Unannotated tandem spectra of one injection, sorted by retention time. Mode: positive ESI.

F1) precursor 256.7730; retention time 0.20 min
m/z | relative abundance %
80.9351 | 13
82.9305 | 12
84.0162 | 7
96.0669 | 7
134.0168 | 6
138.8797 | 6
140.0422 | 100
141.0441 | 5
171.0379 | 10
196.0042 | 7
199.9646 | 5
239.9464 | 7

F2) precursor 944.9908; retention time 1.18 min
m/z | relative abundance %
194.0799 | 64
209.0143 | 66
270.0466 | 39
504.0851 | 64
537.0944 | 48
540.6198 | 55
576.8082 | 38
612.6870 | 54
652.8288 | 52
656.6996 | 65
671.9570 | 45
710.8141 | 37
747.9664 | 52
780.1075 | 52
801.7642 | 43
802.6819 | 58
838.6923 | 56
863.9734 | 46
866.9734 | 61
870.7878 | 40
880.7292 | 44
944.9797 | 100

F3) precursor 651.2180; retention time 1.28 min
m/z | relative abundance %
104.1021 | 11
156.0772 | 13
331.1584 | 10
334.7092 | 10
337.1079 | 100
337.1502 | 10
338.1068 | 26
338.2059 | 8
339.1112 | 10
343.0080 | 10
344.1023 | 9
344.8660 | 10
363.2064 | 8
399.0818 | 11
422.9365 | 12
423.0387 | 11
427.0836 | 9
437.7895 | 10
493.7973 | 13
495.7472 | 9
504.1787 | 8
649.4150 | 8

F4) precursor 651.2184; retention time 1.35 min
m/z | relative abundance %
133.9834 | 11
141.8568 | 12
249.0932 | 11
277.0392 | 11
296.0104 | 11
337.1039 | 100
339.1241 | 11
339.2193 | 9
339.2449 | 12
343.1148 | 11
370.0728 | 10
386.9370 | 9
410.9589 | 11
432.9989 | 9
453.1359 | 13
472.9608 | 13
499.0722 | 9
516.8214 | 13
520.9509 | 16
532.6717 | 10
580.2074 | 11
593.4300 | 11

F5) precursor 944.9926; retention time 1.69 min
m/z | relative abundance %
221.0250 | 13
346.1519 | 20
353.1022 | 19
530.8931 | 19
574.0615 | 18
604.8494 | 27
609.8560 | 23
633.9717 | 12
646.7634 | 13
648.1492 | 18
660.8627 | 14
676.8402 | 14
677.0730 | 12
680.6985 | 13
685.1399 | 18
724.8632 | 23
737.9481 | 15
738.6880 | 15
759.8975 | 13
772.6633 | 19
822.2745 | 24
944.9963 | 100

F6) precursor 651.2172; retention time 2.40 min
m/z | relative abundance %
90.0567 | 11
200.0598 | 6
202.0667 | 6
249.0965 | 8
291.0588 | 7
301.1559 | 9
335.1568 | 6
337.1049 | 100
338.1089 | 17
339.0913 | 8
339.1169 | 7
340.9350 | 10
344.0914 | 10
350.9430 | 7
358.9083 | 6
363.8964 | 9
365.9545 | 8
399.9998 | 6
430.9664 | 7
475.0642 | 7
520.2346 | 6
534.0170 | 7

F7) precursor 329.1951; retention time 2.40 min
m/z | relative abundance %
88.0422 | 14
97.9904 | 14
105.0358 | 100
114.0585 | 11
120.0129 | 12
127.0532 | 12
135.0856 | 12
140.8784 | 11
141.0672 | 15
148.9044 | 12
149.0612 | 43
167.0924 | 9
174.8795 | 14
175.0083 | 13
176.0222 | 12
195.1087 | 11
229.1485 | 10
230.9091 | 15
243.0752 | 12
251.1651 | 11
289.0648 | 10
300.8766 | 12

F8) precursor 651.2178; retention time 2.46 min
m/z | relative abundance %
153.0401 | 12
177.8889 | 11
185.0273 | 14
198.0545 | 9
202.0892 | 18
219.0995 | 11
222.0754 | 9
315.1016 | 11
323.1945 | 16
330.0957 | 12
337.1051 | 100
338.1097 | 24
351.1775 | 15
407.2639 | 16
424.1682 | 12
430.8920 | 10
451.4660 | 11
467.0095 | 14
482.1131 | 11
487.1631 | 11
636.2209 | 10
648.2504 | 11

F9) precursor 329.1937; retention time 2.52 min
m/z | relative abundance %
105.0333 | 23
116.0757 | 20
127.0801 | 11
130.0598 | 10
136.0670 | 11
149.0618 | 100
157.0872 | 11
165.0050 | 13
169.1339 | 10
175.1373 | 11
213.0949 | 10
214.8832 | 10
217.1562 | 10
218.0388 | 13
229.1544 | 14
231.0513 | 12
238.1143 | 10
266.1541 | 12
286.0043 | 12
293.0394 | 15
304.9035 | 10
329.1985 | 10

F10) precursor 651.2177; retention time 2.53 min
m/z | relative abundance %
209.0719 | 10
244.1426 | 11
256.0910 | 11
291.1607 | 11
300.1599 | 11
301.1457 | 13
306.0639 | 11
306.9792 | 10
312.2572 | 12
329.1361 | 11
337.1054 | 100
338.1102 | 39
339.1463 | 13
345.1469 | 11
361.1488 | 14
366.0878 | 11
432.1972 | 13
438.0437 | 14
442.0133 | 10
455.8103 | 15
544.0504 | 10
559.0588 | 11

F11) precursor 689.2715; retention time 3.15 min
m/z | relative abundance %
74.8857 | 16
175.0687 | 15
219.0741 | 15
221.1032 | 25
224.1151 | 17
249.0974 | 100
250.1013 | 27
252.1123 | 18
352.1541 | 16
379.1368 | 15
380.1388 | 57
381.1405 | 15
434.0667 | 15
439.0757 | 16
467.1688 | 17
468.1770 | 29
567.2947 | 16
587.2335 | 15
596.2272 | 17
597.2270 | 18
672.3846 | 17
689.2729 | 31

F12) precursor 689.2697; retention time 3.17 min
m/z | relative abundance %
110.0897 | 16
120.0814 | 14
221.1053 | 49
223.1088 | 28
224.1194 | 13
249.0992 | 100
250.1050 | 20
369.2050 | 13
378.1425 | 14
380.1409 | 33
381.1394 | 16
439.1653 | 21
441.1717 | 16
449.1609 | 32
450.1622 | 21
467.1663 | 36
540.2173 | 13
548.2164 | 16
563.2724 | 15
568.2426 | 16
671.7040 | 14
689.2606 | 32

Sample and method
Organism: Porites
Instrument: maXis
Study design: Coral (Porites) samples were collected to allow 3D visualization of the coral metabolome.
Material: coral tissue
Data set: 3D Coral Metabolomics
Accession: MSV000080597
